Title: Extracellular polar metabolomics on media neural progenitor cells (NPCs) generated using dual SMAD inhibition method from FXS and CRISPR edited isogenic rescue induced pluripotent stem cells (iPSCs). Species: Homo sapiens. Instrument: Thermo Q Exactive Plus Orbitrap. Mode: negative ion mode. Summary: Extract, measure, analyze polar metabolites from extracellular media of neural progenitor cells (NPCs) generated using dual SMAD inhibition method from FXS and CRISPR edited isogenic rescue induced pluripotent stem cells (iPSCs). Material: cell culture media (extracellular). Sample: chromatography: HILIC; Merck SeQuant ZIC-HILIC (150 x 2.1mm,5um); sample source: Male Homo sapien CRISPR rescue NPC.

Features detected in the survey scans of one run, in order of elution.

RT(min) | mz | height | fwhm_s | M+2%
0.68 | 167.045 | 6.1e4 | 22 | -
0.68 | 215.057 | 5.7e4 | 12 | -
0.73 | 139.003 | 1.1e5 | 144 | -
0.73 | 127.003 | 5.9e4 | 13 | -
0.78 | 149.993 | 9.0e4 | 74 | -
0.78 | 168.049 | 7.1e4 | 30 | -
0.78 | 157.013 | 6.2e4 | 10 | -
0.81 | 156.066 | 5.8e4 | 12 | -
0.81 | 130.929 | 5.8e4 | 7 | -
0.81 | 114.935 | 5.7e4 | 7 | -
0.83 | 115.029 | 6.7e4 | 10 | -
0.83 | 125.071 | 6.6e4 | 25 | -
0.83 | 150.055 | 5.8e4 | 14 | -
0.85 | 154.061 | 8.6e4 | 14 | -
0.85 | 187.073 | 8.1e4 | 19 | -
0.85 | 190.061 | 6.4e4 | 13 | -
0.85 | 121.059 | 6.0e4 | 12 | -
0.85 | 219.088 | 5.7e4 | 7 | -
0.85 | 123.030 | 5.6e4 | 9 | -
0.85 | 181.051 | 5.6e4 | 9 | -
0.85 | 168.041 | 5.5e4 | 7 | -
0.85 | 146.046 | 5.5e4 | 12 | -
0.85 | 111.044 | 5.4e4 | 7 | -
0.88 | 122.054 | 8.2e4 | 10 | -
0.88 | 180.077 | 6.6e4 | 12 | -
0.88 | 187.098 | 6.0e4 | 7 | -
0.88 | 179.034 | 5.7e4 | 22 | -
0.88 | 106.048 | 5.4e4 | 7 | -
0.90 | 113.023 | 6.1e5 | 19 | -
0.90 | 150.041 | 9.9e4 | 100 | -
0.90 | 206.046 | 5.8e4 | 20 | -
1.00 | 152.038 | 7.9e4 | 20 | -
1.00 | 94.982 | 6.8e4 | 7 | -
1.00 | 157.013 | 5.7e4 | 12 | -
1.02 | 235.953 | 7.0e4 | 6 | -
1.02 | 106.043 | 5.6e4 | 10 | -
1.05 | 201.089 | 7.1e4 | 19 | -
1.05 | 72.008 | 6.8e4 | 10 | -
1.07 | 154.061 | 7.7e4 | 13 | -
1.07 | 106.036 | 7.6e4 | 6 | -
1.07 | 143.070 | 7.3e4 | 33 | -
1.07 | 219.088 | 6.3e4 | 6 | -
1.07 | 186.041 | 5.7e4 | 9 | -
1.09 | 154.050 | 6.5e4 | 20 | -
1.12 | 197.092 | 1.1e5 | 9 | -
1.12 | 103.002 | 5.4e4 | 27 | -
1.17 | 151.014 | 7.8e4 | 12 | -
1.17 | 163.050 | 7.2e4 | 6 | -
1.17 | 139.039 | 6.4e4 | 38 | -
1.17 | 161.035 | 5.9e4 | 10 | -
1.17 | 151.070 | 5.4e4 | 6 | -
1.17 | 156.066 | 5.4e4 | 7 | -
1.21 | 197.083 | 8.4e4 | 22 | -
1.21 | 139.014 | 8.3e4 | 20 | -
1.24 | 76.003 | 3.9e5 | 10 | -
1.24 | 155.035 | 1.6e5 | 14 | -
1.24 | 170.046 | 1.0e5 | 20 | -
1.24 | 121.059 | 1.0e5 | 35 | -
1.24 | 180.077 | 9.4e4 | 35 | -
1.24 | 154.061 | 9.0e4 | 10 | -
1.24 | 217.073 | 9.0e4 | 75 | -
1.24 | 146.046 | 8.8e4 | 7 | -
1.24 | 160.070 | 8.6e4 | 10 | -
1.24 | 144.019 | 8.5e4 | 10 | -
1.24 | 218.104 | 8.4e4 | 23 | -
1.24 | 149.054 | 8.3e4 | 45 | -
1.24 | 219.088 | 8.2e4 | 13 | -
1.24 | 153.066 | 7.9e4 | 40 | -
1.24 | 188.082 | 7.3e4 | 6 | -
1.24 | 168.041 | 7.0e4 | 6 | -
1.24 | 168.077 | 6.9e4 | 9 | -
1.24 | 122.054 | 6.9e4 | 12 | -
1.24 | 186.041 | 6.7e4 | 10 | -
1.24 | 192.052 | 5.8e4 | 6 | -
1.24 | 140.071 | 5.8e4 | 9 | -
1.24 | 215.105 | 5.7e4 | 6 | -
1.26 | 139.039 | 6.1e4 | 30 | -
1.29 | 94.982 | 7.7e4 | 22 | -
1.29 | 214.109 | 6.2e4 | 10 | -
1.31 | 97.028 | 3.6e5 | 74 | -
1.31 | 162.078 | 2.8e5 | 32 | -
1.31 | 215.093 | 1.0e5 | 33 | -
1.31 | 137.046 | 1.0e5 | 12 | -
1.31 | 126.030 | 1.0e5 | 19 | -
1.31 | 136.014 | 9.6e4 | 30 | -
1.31 | 119.043 | 9.4e4 | 27 | -
1.31 | 174.041 | 9.2e4 | 20 | -
1.31 | 164.057 | 8.9e4 | 19 | -
1.31 | 115.029 | 8.7e4 | 13 | -
1.31 | 139.061 | 8.5e4 | 7 | -
1.31 | 220.084 | 8.4e4 | 7 | -
1.31 | 109.051 | 8.1e4 | 7 | -
1.31 | 127.039 | 7.7e4 | 53 | -
1.31 | 187.098 | 7.3e4 | 49 | -
1.31 | 216.052 | 7.2e4 | 23 | -
1.31 | 149.071 | 6.6e4 | 9 | -
1.31 | 192.077 | 6.5e4 | 13 | -
1.31 | 112.003 | 6.4e4 | 16 | -
1.31 | 111.044 | 6.2e4 | 12 | -
1.31 | 204.052 | 5.8e4 | 14 | -
1.31 | 80.010 | 5.4e4 | 9 | -
1.33 | 105.018 | 8.7e4 | 55 | -
1.33 | 127.003 | 6.4e4 | 6 | -
1.38 | 134.972 | 8.4e4 | 14 | -
1.41 | 118.926 | 8.0e4 | 19 | -
1.41 | 164.034 | 7.5e4 | 36 | -
1.41 | 90.970 | 6.0e4 | 23 | -
1.41 | 163.050 | 5.8e4 | 14 | -
1.43 | 115.029 | 6.7e4 | 12 | -
1.43 | 157.086 | 6.3e4 | 17 | -
1.43 | 167.045 | 5.7e4 | 23 | -
1.43 | 137.054 | 5.7e4 | 7 | -
1.45 | 152.038 | 7.5e4 | 29 | -
1.45 | 207.088 | 6.2e4 | 19 | -
1.45 | 181.061 | 5.4e4 | 13 | -
1.48 | 94.003 | 3.0e5 | 12 | -
1.48 | 115.050 | 1.4e5 | 20 | -
1.48 | 94.040 | 1.3e5 | 30 | -
1.48 | 79.029 | 9.7e4 | 12 | -
1.48 | 92.032 | 8.3e4 | 17 | -
1.48 | 190.062 | 7.5e4 | 51 | -
1.48 | 179.034 | 7.0e4 | 25 | -
1.48 | 144.019 | 6.7e4 | 14 | -
1.48 | 92.013 | 6.2e4 | 9 | -
1.48 | 206.068 | 6.2e4 | 6 | -
1.48 | 162.959 | 6.2e4 | 7 | -
1.48 | 139.014 | 6.0e4 | 10 | -
1.48 | 192.077 | 5.9e4 | 14 | -
1.48 | 72.008 | 5.8e4 | 14 | -
1.48 | 124.059 | 5.8e4 | 19 | -
1.50 | 98.035 | 2.0e5 | 33 | -
1.50 | 104.024 | 1.4e5 | 30 | -
1.50 | 123.030 | 1.1e5 | 25 | -
1.50 | 93.045 | 1.0e5 | 42 | -
1.50 | 106.043 | 8.9e4 | 7 | -
1.50 | 174.041 | 8.9e4 | 14 | -
1.50 | 186.041 | 7.2e4 | 22 | -
1.50 | 141.029 | 7.2e4 | 7 | -
1.50 | 218.104 | 7.1e4 | 14 | -
1.50 | 103.998 | 7.1e4 | 90 | -
1.50 | 122.054 | 6.9e4 | 17 | -
1.50 | 149.082 | 6.7e4 | 14 | -
1.50 | 175.025 | 6.5e4 | 9 | -
1.50 | 149.071 | 6.2e4 | 7 | -
1.50 | 127.003 | 5.5e4 | 13 | -
1.50 | 182.963 | 5.4e4 | 19 | -
1.55 | 138.055 | 7.9e4 | 84 | -
1.55 | 206.046 | 6.4e4 | 30 | -
1.57 | 112.003 | 5.8e4 | 6 | -
1.60 | 213.078 | 9.5e4 | 75 | -
1.60 | 174.961 | 7.3e4 | 27 | -
1.60 | 106.043 | 7.1e4 | 6 | -
1.60 | 126.030 | 6.7e4 | 7 | -
1.62 | 100.998 | 1.2e5 | 7 | -
1.62 | 133.991 | 7.9e4 | 42 | -
1.62 | 134.972 | 7.2e4 | 17 | -
1.62 | 204.052 | 5.9e4 | 16 | -
1.62 | 146.045 | 5.8e4 | 6 | -
1.62 | 96.968 | 5.7e4 | 7 | -
1.65 | 164.057 | 7.2e4 | 17 | -
1.65 | 216.052 | 7.0e4 | 10 | -
1.70 | 143.070 | 5.9e4 | 36 | -
1.70 | 148.039 | 5.6e4 | 10 | -
1.72 | 168.049 | 6.2e4 | 17 | -
1.74 | 201.089 | 1.0e5 | 20 | -
1.74 | 189.041 | 8.6e4 | 26 | -
1.74 | 137.046 | 8.1e4 | 13 | -
1.74 | 218.104 | 7.9e4 | 20 | -
1.74 | 123.066 | 7.1e4 | 12 | -
1.74 | 134.054 | 5.9e4 | 9 | -
1.79 | 197.092 | 6.7e4 | 6 | -
1.82 | 313.165 | 1.3e5 | 10 | -
1.82 | 471.119 | 1.0e5 | 7 | -
1.82 | 126.027 | 7.0e4 | 30 | -
1.82 | 309.174 | 2.9e5 | 9 | -
1.82 | 353.201 | 2.1e5 | 7 | 7
1.82 | 397.227 | 1.3e5 | 7 | -
1.82 | 441.253 | 5.8e4 | 10 | -
1.84 | 312.172 | 4.7e5 | 9 | 4
1.84 | 123.901 | 1.0e5 | 55 | -
1.84 | 79.029 | 8.4e4 | 7 | -
1.84 | 439.113 | 8.0e4 | 7 | -
1.84 | 154.061 | 8.0e4 | 17 | -
1.84 | 309.154 | 6.0e4 | 9 | -
1.84 | 139.039 | 5.9e4 | 7 | -
1.84 | 107.060 | 5.8e4 | 12 | -
1.84 | 206.068 | 5.5e4 | 7 | -
1.84 | 367.216 | 5.5e4 | 9 | -
1.84 | 279.164 | 4.6e5 | 8 | -
1.84 | 323.190 | 7.4e4 | 9 | -
1.84 | 283.138 | 6.9e4 | 7 | -
1.86 | 165.040 | 2.0e5 | 32 | -
1.86 | 218.068 | 1.1e5 | 61 | -
1.86 | 197.083 | 8.2e4 | 38 | -
1.86 | 146.046 | 7.4e4 | 26 | -
1.86 | 217.084 | 5.8e4 | 10 | -
1.86 | 216.052 | 5.5e4 | 6 | -
1.87 | 223.028 | 6.9e4 | 17 | -
1.87 | 275.169 | 5.9e4 | 9 | -
1.89 | 239.060 | 1.2e5 | 14 | -
1.89 | 283.111 | 1.0e5 | 7 | -
1.89 | 447.135 | 1.0e5 | 9 | -
1.89 | 279.233 | 1.0e5 | 10 | -
1.89 | 281.143 | 6.1e4 | 7 | -
1.89 | 90.970 | 5.8e4 | 9 | -
1.89 | 251.096 | 7.7e4 | 8 | -
1.91 | 269.131 | 2.9e5 | 7 | -
1.91 | 252.073 | 2.2e5 | 7 | -
1.91 | 79.956 | 1.2e5 | 6 | -
1.91 | 251.202 | 7.1e4 | 9 | -
1.91 | 168.049 | 5.9e4 | 17 | -
1.92 | 295.228 | 1.6e5 | 9 | -
1.92 | 268.068 | 8.6e4 | 10 | -
1.92 | 299.259 | 7.6e4 | 10 | -
1.94 | 227.201 | 5.5e5 | 13 | -
1.94 | 253.217 | 2.4e5 | 12 | -
1.94 | 147.030 | 1.7e5 | 26 | -
1.94 | 249.078 | 1.6e5 | 9 | -
1.94 | 297.244 | 1.5e5 | 12 | -
1.94 | 353.049 | 1.3e5 | 13 | -
1.94 | 79.029 | 1.1e5 | 9 | -
1.94 | 497.168 | 1.1e5 | 10 | -
1.94 | 177.041 | 1.1e5 | 13 | -
1.94 | 94.040 | 1.1e5 | 9 | -
1.94 | 249.153 | 8.3e4 | 7 | -
1.94 | 137.046 | 7.9e4 | 13 | -
1.94 | 215.093 | 7.3e4 | 10 | -
1.94 | 141.029 | 7.1e4 | 10 | -
1.94 | 92.974 | 6.2e4 | 23 | -
1.94 | 187.098 | 6.1e4 | 17 | -
1.94 | 186.041 | 5.5e4 | 7 | -
1.94 | 270.208 | 1.2e5 | 9 | -
1.94 | 255.088 | 9.4e4 | 10 | -
1.94 | 321.074 | 7.4e4 | 6 | -
1.96 | 241.072 | 3.7e5 | 10 | -
1.96 | 225.186 | 1.0e5 | 10 | -
1.96 | 213.185 | 9.9e4 | 12 | -
1.96 | 271.228 | 9.8e4 | 9 | -
1.98 | 199.170 | 6.6e5 | 12 | -
1.98 | 169.833 | 1.1e5 | 14 | -
1.98 | 132.867 | 9.8e4 | 32 | -
1.98 | 177.055 | 9.1e4 | 13 | -
1.98 | 114.935 | 7.3e4 | 35 | -
1.98 | 332.018 | 6.8e4 | 6 | -
1.98 | 144.019 | 6.7e4 | 16 | -
1.98 | 140.071 | 6.6e4 | 13 | -
1.98 | 197.092 | 6.4e4 | 14 | -
1.98 | 116.906 | 6.1e4 | 20 | -
1.98 | 315.254 | 5.6e4 | 9 | -
1.99 | 269.140 | 4.1e5 | 9 | -
2.01 | 94.003 | 3.1e5 | 10 | -
2.01 | 76.003 | 2.9e5 | 10 | -
2.01 | 115.014 | 1.2e5 | 22 | -
2.01 | 100.998 | 1.2e5 | 10 | -
2.01 | 185.154 | 1.1e5 | 17 | -
2.01 | 106.036 | 9.2e4 | 14 | -
2.01 | 119.043 | 8.7e4 | 17 | -
2.01 | 189.041 | 8.5e4 | 10 | -
2.01 | 92.032 | 8.5e4 | 43 | -
2.01 | 288.909 | 8.4e4 | 17 | -
2.01 | 73.016 | 7.5e4 | 25 | -
2.01 | 247.072 | 7.4e4 | 10 | -
2.01 | 187.081 | 6.8e4 | 10 | -
2.01 | 139.014 | 6.5e4 | 19 | -
2.01 | 265.108 | 6.5e4 | 7 | -
2.01 | 174.041 | 6.5e4 | 17 | -
2.01 | 182.963 | 6.4e4 | 14 | -
2.01 | 180.041 | 6.1e4 | 6 | -
2.01 | 118.903 | 5.8e4 | 25 | -
2.03 | 208.934 | 5.0e5 | 20 | -
2.03 | 367.065 | 4.2e5 | 9 | 5
2.03 | 210.931 | 2.0e5 | 12 | -
2.03 | 286.912 | 1.9e5 | 15 | -
2.03 | 211.133 | 1.7e5 | 10 | -
2.03 | 167.836 | 1.1e5 | 16 | -
2.03 | 234.064 | 1.0e5 | 9 | -
2.03 | 313.239 | 7.3e4 | 10 | -
2.03 | 111.044 | 6.3e4 | 23 | -
2.03 | 171.831 | 6.2e4 | 10 | -
2.03 | 134.864 | 5.8e4 | 7 | -
2.06 | 171.138 | 5.3e5 | 12 | -
2.06 | 188.111 | 1.3e5 | 9 | -
2.06 | 209.154 | 7.2e4 | 10 | -
2.08 | 249.032 | 2.0e5 | 7 | -
2.08 | 236.078 | 1.4e5 | 9 | -
2.08 | 253.145 | 1.4e5 | 9 | -
2.08 | 115.029 | 1.2e5 | 45 | -
2.08 | 149.054 | 8.3e4 | 13 | -
2.08 | 220.083 | 6.6e4 | 20 | -
2.08 | 92.013 | 5.7e4 | 10 | -
2.08 | 227.056 | 5.7e4 | 9 | -
2.10 | 273.135 | 5.4e4 | 13 | -
2.13 | 221.081 | 1.1e5 | 9 | -
2.13 | 155.107 | 1.1e5 | 12 | -
2.13 | 220.101 | 9.3e4 | 16 | -
2.13 | 139.039 | 5.8e4 | 10 | -
2.15 | 282.021 | 6.9e4 | 7 | -
2.15 | 113.060 | 6.4e4 | 13 | -
2.18 | 277.018 | 2.2e5 | 8 | -
2.18 | 141.091 | 9.4e4 | 9 | -
2.18 | 187.081 | 8.3e4 | 10 | -
2.18 | 342.240 | 6.5e4 | 12 | -
2.20 | 163.075 | 1.0e5 | 9 | -
2.20 | 155.070 | 7.8e4 | 9 | -
2.23 | 351.033 | 1.9e5 | 7 | -
2.23 | 187.006 | 1.1e5 | 9 | -
2.23 | 288.255 | 8.7e4 | 7 | -
2.23 | 345.207 | 6.9e4 | 10 | -
2.23 | 143.070 | 6.8e4 | 12 | -
2.23 | 329.234 | 5.6e4 | 13 | -
2.25 | 76.003 | 4.9e5 | 6 | -
2.25 | 116.024 | 4.2e5 | 17 | -
2.25 | 94.003 | 3.5e5 | 9 | -
2.25 | 147.030 | 2.4e5 | 13 | -
2.25 | 104.024 | 2.2e5 | 7 | -
2.25 | 97.003 | 1.9e5 | 17 | -
2.25 | 115.050 | 1.9e5 | 9 | -
2.25 | 100.998 | 1.7e5 | 9 | -
2.25 | 188.093 | 1.7e5 | 16 | -
2.25 | 172.070 | 1.6e5 | 13 | -
2.25 | 94.040 | 1.5e5 | 20 | -
2.25 | 158.054 | 1.5e5 | 14 | -
2.25 | 177.041 | 1.5e5 | 14 | -
2.25 | 106.036 | 1.4e5 | 6 | -
2.25 | 201.089 | 1.3e5 | 9 | -
2.25 | 73.016 | 1.2e5 | 7 | -
2.25 | 218.068 | 1.2e5 | 7 | -
2.25 | 119.043 | 1.2e5 | 7 | -
2.25 | 197.082 | 1.1e5 | 13 | -
2.25 | 189.041 | 1.1e5 | 14 | -
2.25 | 172.051 | 1.1e5 | 100 | -
2.25 | 84.019 | 1.1e5 | 14 | -
2.25 | 301.145 | 1.0e5 | 10 | -
2.25 | 218.104 | 9.9e4 | 20 | -
2.25 | 187.073 | 9.8e4 | 12 | -
2.25 | 190.061 | 9.8e4 | 9 | -
2.25 | 117.045 | 9.0e4 | 29 | -
2.25 | 135.038 | 8.9e4 | 9 | -
2.25 | 195.067 | 8.7e4 | 6 | -
2.25 | 144.019 | 8.4e4 | 7 | -
2.25 | 219.088 | 8.3e4 | 16 | -
2.25 | 170.071 | 8.2e4 | 6 | -
2.25 | 149.082 | 8.0e4 | 7 | -
2.25 | 215.068 | 7.8e4 | 7 | -
2.25 | 139.014 | 7.7e4 | 6 | -
2.25 | 122.054 | 7.6e4 | 14 | -
2.25 | 260.115 | 5.6e4 | 4 | -
2.25 | 120.032 | 5.4e4 | 6 | -
2.25 | 375.181 | 1.3e5 | 10 | -
2.25 | 221.104 | 1.0e5 | 13 | -
2.27 | 170.081 | 6.1e4 | 10 | -
2.27 | 165.018 | 6.0e4 | 9 | -
2.28 | 242.176 | 4.2e5 | 7 | -
2.30 | 203.001 | 1.4e5 | 10 | -
2.30 | 139.974 | 8.5e4 | 7 | -
2.32 | 229.941 | 1.2e5 | 8 | -
2.32 | 152.038 | 7.5e4 | 7 | -
2.32 | 197.092 | 6.8e4 | 6 | -
2.32 | 366.081 | 6.8e4 | 7 | -
2.33 | 415.140 | 1.1e5 | 9 | -
2.35 | 185.027 | 6.8e5 | 7 | -
2.35 | 171.102 | 1.7e5 | 19 | -
2.35 | 514.285 | 6.0e4 | 9 | -
2.37 | 171.048 | 1.8e5 | 7 | -
2.37 | 205.036 | 8.4e4 | 7 | -
2.37 | 106.048 | 6.6e4 | 6 | -
2.37 | 76.987 | 6.3e4 | 6 | -
2.37 | 83.032 | 6.1e4 | 6 | -
2.37 | 301.121 | 7.2e4 | 9 | -
2.37 | 447.130 | 5.9e4 | 10 | -
2.39 | 285.126 | 6.7e5 | 6 | -
2.39 | 101.059 | 4.4e5 | 17 | -
2.39 | 215.092 | 1.3e5 | 14 | -
2.42 | 230.013 | 1.8e5 | 6 | -
2.42 | 229.155 | 1.3e5 | 6 | -
2.42 | 157.086 | 1.0e5 | 73 | -
2.42 | 79.029 | 9.7e4 | 10 | -
2.42 | 411.090 | 7.5e4 | 16 | -
2.44 | 199.006 | 1.6e5 | 14 | -
2.44 | 186.022 | 1.0e5 | 13 | -
2.44 | 179.034 | 5.5e4 | 9 | -
2.47 | 118.898 | 2.2e5 | 4 | -
2.47 | 226.891 | 2.0e5 | 13 | -
2.47 | 279.092 | 1.1e5 | 10 | -
2.47 | 90.970 | 9.8e4 | 49 | -
2.47 | 123.066 | 6.9e4 | 6 | -
2.49 | 224.894 | 6.6e5 | 11 | -
2.49 | 222.897 | 6.3e5 | 11 | -
2.49 | 161.899 | 2.5e5 | 10 | -
2.49 | 172.990 | 2.2e5 | 10 | -
2.49 | 196.010 | 1.1e5 | 11 | -
2.49 | 172.070 | 9.8e4 | 7 | -
2.49 | 172.051 | 9.6e4 | 19 | -
2.49 | 137.046 | 9.6e4 | 17 | -
2.49 | 219.088 | 9.1e4 | 9 | -
2.49 | 158.054 | 8.9e4 | 10 | -
2.49 | 138.055 | 8.8e4 | 43 | -
2.49 | 84.027 | 7.7e4 | 7 | -
2.49 | 220.083 | 7.1e4 | 7 | -
2.49 | 118.944 | 6.9e4 | 7 | -
